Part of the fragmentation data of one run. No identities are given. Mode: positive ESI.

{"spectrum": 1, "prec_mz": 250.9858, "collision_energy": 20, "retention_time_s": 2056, "peak_mz": [223.977,241.988,250.989,196.965], "height": [100,94,63,50]}

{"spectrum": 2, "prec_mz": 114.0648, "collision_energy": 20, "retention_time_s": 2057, "peak_mz": [114.067,70.065], "height": [100,92]}

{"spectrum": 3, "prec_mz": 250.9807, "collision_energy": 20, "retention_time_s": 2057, "peak_mz": [223.977,241.987,196.966], "height": [100,84,67]}

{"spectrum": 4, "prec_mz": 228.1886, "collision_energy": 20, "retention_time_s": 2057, "peak_mz": [95.086,109.102,100.112,81.070], "height": [100,57,50,47]}

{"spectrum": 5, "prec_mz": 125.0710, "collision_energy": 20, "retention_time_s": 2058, "peak_mz": [125.071], "height": [100]}

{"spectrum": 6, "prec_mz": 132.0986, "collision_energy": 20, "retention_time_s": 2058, "peak_mz": [86.097,89.071], "height": [100,22]}

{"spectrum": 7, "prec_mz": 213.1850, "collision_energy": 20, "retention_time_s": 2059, "peak_mz": [212.096], "height": [100]}

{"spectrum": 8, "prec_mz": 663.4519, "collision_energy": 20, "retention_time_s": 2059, "peak_mz": [663.455], "height": [100]}

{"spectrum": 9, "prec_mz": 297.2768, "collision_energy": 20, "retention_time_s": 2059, "peak_mz": [87.044], "height": [100]}

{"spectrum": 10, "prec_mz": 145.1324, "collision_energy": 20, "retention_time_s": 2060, "peak_mz": [98.097], "height": [100]}

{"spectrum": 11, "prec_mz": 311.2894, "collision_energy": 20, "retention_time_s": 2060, "peak_mz": [91.054], "height": [100]}

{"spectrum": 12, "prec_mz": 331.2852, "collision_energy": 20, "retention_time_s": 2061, "peak_mz": [91.054], "height": [100]}

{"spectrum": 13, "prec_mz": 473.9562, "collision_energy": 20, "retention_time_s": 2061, "peak_mz": [473.961], "height": [100]}

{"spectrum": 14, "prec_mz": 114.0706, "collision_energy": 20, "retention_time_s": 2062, "peak_mz": [70.065,114.068], "height": [100,68]}

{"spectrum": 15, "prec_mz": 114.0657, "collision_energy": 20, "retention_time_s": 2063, "peak_mz": [70.065,114.068], "height": [100,67]}

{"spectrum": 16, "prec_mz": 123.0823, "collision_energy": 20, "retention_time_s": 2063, "peak_mz": [122.097], "height": [100]}

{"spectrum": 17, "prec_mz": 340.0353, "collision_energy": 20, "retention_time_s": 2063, "peak_mz": [90.056,338.340], "height": [100,77]}

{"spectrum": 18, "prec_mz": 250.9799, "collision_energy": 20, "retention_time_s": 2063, "peak_mz": [223.977,241.987,196.965], "height": [100,84,52]}

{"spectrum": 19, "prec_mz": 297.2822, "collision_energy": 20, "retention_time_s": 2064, "peak_mz": [87.045], "height": [100]}

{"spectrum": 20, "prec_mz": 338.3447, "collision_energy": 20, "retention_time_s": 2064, "peak_mz": [338.343,90.055,83.085,97.102], "height": [100,86,51,43]}

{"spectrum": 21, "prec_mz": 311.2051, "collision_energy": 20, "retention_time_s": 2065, "peak_mz": [91.054,149.024], "height": [100,36]}

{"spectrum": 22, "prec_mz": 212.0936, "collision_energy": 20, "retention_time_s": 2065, "peak_mz": [212.095,89.060], "height": [100,80]}

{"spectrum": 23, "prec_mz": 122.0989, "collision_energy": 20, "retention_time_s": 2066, "peak_mz": [122.098], "height": [100]}

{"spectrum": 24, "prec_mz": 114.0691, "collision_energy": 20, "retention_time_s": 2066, "peak_mz": [70.065,114.067], "height": [100,72]}

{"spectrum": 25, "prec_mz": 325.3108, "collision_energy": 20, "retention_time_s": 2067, "peak_mz": [311.294], "height": [100]}

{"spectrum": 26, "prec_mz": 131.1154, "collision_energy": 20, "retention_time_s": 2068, "peak_mz": [86.096,84.081], "height": [100,15]}

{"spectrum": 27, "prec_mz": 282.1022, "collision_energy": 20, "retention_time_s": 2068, "peak_mz": [282.099,73.029], "height": [100,76]}

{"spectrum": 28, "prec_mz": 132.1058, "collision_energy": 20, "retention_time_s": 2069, "peak_mz": [86.097], "height": [100]}

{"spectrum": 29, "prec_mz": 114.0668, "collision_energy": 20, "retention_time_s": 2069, "peak_mz": [70.065,114.067], "height": [100,98]}

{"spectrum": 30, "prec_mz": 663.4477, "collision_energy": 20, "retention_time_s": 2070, "peak_mz": [663.454], "height": [100]}

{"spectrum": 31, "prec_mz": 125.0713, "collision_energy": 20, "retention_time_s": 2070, "peak_mz": [125.071,84.045], "height": [100,65]}

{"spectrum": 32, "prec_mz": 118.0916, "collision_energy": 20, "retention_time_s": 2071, "peak_mz": [72.081,70.065], "height": [100,15]}

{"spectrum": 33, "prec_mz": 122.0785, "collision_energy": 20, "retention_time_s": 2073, "peak_mz": [84.044], "height": [100]}

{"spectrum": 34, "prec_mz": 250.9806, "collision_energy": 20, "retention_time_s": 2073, "peak_mz": [223.977,241.987,196.967], "height": [100,98,70]}

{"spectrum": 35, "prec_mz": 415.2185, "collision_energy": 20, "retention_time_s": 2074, "peak_mz": [119.086], "height": [100]}

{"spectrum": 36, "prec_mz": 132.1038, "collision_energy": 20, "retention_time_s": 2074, "peak_mz": [86.096,69.070], "height": [100,15]}

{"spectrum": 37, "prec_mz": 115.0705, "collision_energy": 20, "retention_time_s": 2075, "peak_mz": [72.081,70.065], "height": [100,71]}

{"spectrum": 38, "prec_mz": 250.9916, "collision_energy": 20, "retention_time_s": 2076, "peak_mz": [223.977,241.987,196.968,250.988], "height": [100,80,59,53]}

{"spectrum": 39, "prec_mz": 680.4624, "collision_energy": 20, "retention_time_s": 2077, "peak_mz": [663.457,664.456,607.390,665.456,608.394], "height": [100,47,19,16,9]}

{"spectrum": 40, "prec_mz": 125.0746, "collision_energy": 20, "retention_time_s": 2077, "peak_mz": [125.072], "height": [100]}

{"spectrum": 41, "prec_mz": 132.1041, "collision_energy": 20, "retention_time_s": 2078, "peak_mz": [86.097,69.071,89.072], "height": [100,27,26]}

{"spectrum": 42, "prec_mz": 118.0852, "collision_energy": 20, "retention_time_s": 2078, "peak_mz": [72.081,70.065], "height": [100,15]}

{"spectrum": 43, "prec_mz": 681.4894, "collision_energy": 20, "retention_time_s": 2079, "peak_mz": [663.453,664.458,607.393,665.460,608.395], "height": [100,44,24,14,10]}

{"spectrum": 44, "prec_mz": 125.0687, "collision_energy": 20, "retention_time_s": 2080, "peak_mz": [125.072,84.045], "height": [100,61]}

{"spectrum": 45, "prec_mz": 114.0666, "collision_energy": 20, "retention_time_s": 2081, "peak_mz": [114.067,70.065], "height": [100,78]}

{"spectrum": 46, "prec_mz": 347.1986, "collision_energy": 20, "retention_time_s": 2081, "peak_mz": [313.276], "height": [100]}

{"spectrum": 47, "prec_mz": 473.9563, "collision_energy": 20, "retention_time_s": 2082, "peak_mz": [473.958], "height": [100]}

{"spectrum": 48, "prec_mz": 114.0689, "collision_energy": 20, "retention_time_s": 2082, "peak_mz": [114.067,70.065], "height": [100,84]}

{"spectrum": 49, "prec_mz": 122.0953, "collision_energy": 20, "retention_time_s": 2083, "peak_mz": [122.097], "height": [100]}

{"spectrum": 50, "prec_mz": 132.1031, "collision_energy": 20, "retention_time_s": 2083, "peak_mz": [86.097], "height": [100]}

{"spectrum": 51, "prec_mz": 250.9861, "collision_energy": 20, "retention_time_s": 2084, "peak_mz": [223.977,241.988,196.966,250.989], "height": [100,64,41,31]}

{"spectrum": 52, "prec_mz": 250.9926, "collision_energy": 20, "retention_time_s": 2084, "peak_mz": [223.976,241.987,196.965], "height": [100,94,66]}

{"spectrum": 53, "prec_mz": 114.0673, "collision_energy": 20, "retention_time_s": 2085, "peak_mz": [114.067,70.065], "height": [100,82]}

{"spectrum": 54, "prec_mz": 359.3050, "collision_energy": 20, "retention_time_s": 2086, "peak_mz": [163.076], "height": [100]}

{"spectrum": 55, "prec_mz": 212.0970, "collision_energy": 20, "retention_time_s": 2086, "peak_mz": [212.096], "height": [100]}

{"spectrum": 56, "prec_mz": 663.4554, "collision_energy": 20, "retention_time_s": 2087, "peak_mz": [663.451], "height": [100]}

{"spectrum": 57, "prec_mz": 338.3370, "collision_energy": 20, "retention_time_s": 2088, "peak_mz": [90.055,338.341], "height": [100,91]}

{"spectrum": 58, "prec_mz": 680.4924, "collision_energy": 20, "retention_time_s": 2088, "peak_mz": [663.455,664.458,607.391,665.457,608.390], "height": [100,47,24,10,8]}

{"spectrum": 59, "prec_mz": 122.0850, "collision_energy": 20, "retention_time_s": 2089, "peak_mz": [122.098], "height": [100]}

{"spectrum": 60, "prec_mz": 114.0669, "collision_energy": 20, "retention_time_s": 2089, "peak_mz": [70.065,114.066], "height": [100,77]}

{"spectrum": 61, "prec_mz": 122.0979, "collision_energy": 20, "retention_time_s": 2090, "peak_mz": [122.097], "height": [100]}

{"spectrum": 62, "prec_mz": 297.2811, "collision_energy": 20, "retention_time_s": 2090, "peak_mz": [87.044], "height": [100]}

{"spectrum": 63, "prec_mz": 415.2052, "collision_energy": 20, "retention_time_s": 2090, "peak_mz": [119.086,135.081], "height": [100,21]}

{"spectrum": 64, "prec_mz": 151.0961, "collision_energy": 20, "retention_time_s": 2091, "peak_mz": [95.061], "height": [100]}

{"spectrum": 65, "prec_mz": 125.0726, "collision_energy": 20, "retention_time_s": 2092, "peak_mz": [125.071], "height": [100]}

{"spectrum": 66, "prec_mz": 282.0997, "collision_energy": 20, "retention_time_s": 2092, "peak_mz": [73.028,282.101], "height": [100,81]}

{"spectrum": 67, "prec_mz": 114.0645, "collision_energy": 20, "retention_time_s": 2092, "peak_mz": [114.067,70.065], "height": [100,89]}

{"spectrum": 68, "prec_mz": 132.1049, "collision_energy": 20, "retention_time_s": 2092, "peak_mz": [86.097,89.071], "height": [100,25]}

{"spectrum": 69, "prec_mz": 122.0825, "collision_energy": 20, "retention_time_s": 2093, "peak_mz": [122.097], "height": [100]}

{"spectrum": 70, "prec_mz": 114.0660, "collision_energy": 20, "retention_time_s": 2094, "peak_mz": [70.066,114.068], "height": [100,76]}

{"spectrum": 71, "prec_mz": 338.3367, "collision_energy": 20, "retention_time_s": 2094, "peak_mz": [338.341,90.055], "height": [100,81]}

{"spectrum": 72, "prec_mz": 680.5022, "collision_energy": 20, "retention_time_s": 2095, "peak_mz": [663.453,664.457,607.392,665.457,608.395], "height": [100,43,21,12,8]}

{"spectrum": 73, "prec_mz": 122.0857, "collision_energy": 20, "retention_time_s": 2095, "peak_mz": [122.097], "height": [100]}

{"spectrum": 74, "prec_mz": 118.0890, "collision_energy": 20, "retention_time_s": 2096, "peak_mz": [72.081,70.066], "height": [100,14]}

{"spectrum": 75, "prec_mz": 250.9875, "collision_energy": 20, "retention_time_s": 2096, "peak_mz": [223.976,241.987,196.967,250.986], "height": [100,94,56,51]}

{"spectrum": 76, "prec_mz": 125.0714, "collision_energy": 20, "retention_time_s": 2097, "peak_mz": [125.073,84.044], "height": [100,88]}

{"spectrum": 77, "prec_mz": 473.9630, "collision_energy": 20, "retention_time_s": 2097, "peak_mz": [473.956], "height": [100]}

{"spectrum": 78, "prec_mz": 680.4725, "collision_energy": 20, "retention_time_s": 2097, "peak_mz": [663.454,664.457,607.394,665.458], "height": [100,39,14,13]}

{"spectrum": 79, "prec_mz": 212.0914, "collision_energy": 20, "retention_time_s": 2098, "peak_mz": [212.095], "height": [100]}

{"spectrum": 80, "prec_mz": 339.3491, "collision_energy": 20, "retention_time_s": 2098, "peak_mz": [90.055], "height": [100]}

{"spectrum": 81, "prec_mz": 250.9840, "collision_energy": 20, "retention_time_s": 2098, "peak_mz": [241.987,223.976,196.966,250.988], "height": [100,67,48,40]}

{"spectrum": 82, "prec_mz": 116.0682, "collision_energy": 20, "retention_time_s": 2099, "peak_mz": [72.081,70.065], "height": [100,34]}

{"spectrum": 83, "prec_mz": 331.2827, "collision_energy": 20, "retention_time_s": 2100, "peak_mz": [91.055,149.025], "height": [100,33]}

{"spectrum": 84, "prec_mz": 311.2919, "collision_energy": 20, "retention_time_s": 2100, "peak_mz": [91.054,149.023], "height": [100,27]}

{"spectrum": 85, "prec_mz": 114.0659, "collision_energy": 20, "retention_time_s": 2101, "peak_mz": [114.067,70.066], "height": [100,76]}

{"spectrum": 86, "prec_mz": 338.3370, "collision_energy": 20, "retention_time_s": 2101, "peak_mz": [90.055,338.341], "height": [100,63]}

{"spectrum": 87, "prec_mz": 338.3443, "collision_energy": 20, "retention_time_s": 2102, "peak_mz": [338.341,90.055], "height": [100,79]}

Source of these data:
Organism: Homo sapiens
Acquired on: Bruker Impact II QqTOF
Study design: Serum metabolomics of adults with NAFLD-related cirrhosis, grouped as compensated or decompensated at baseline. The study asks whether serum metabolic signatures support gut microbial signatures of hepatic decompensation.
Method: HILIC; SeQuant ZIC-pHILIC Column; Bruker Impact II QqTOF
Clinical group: compensated NAFLD-related cirrhosis
Material: serum
This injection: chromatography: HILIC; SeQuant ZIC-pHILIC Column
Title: Cirrhosis-related metabolomics study
Accession: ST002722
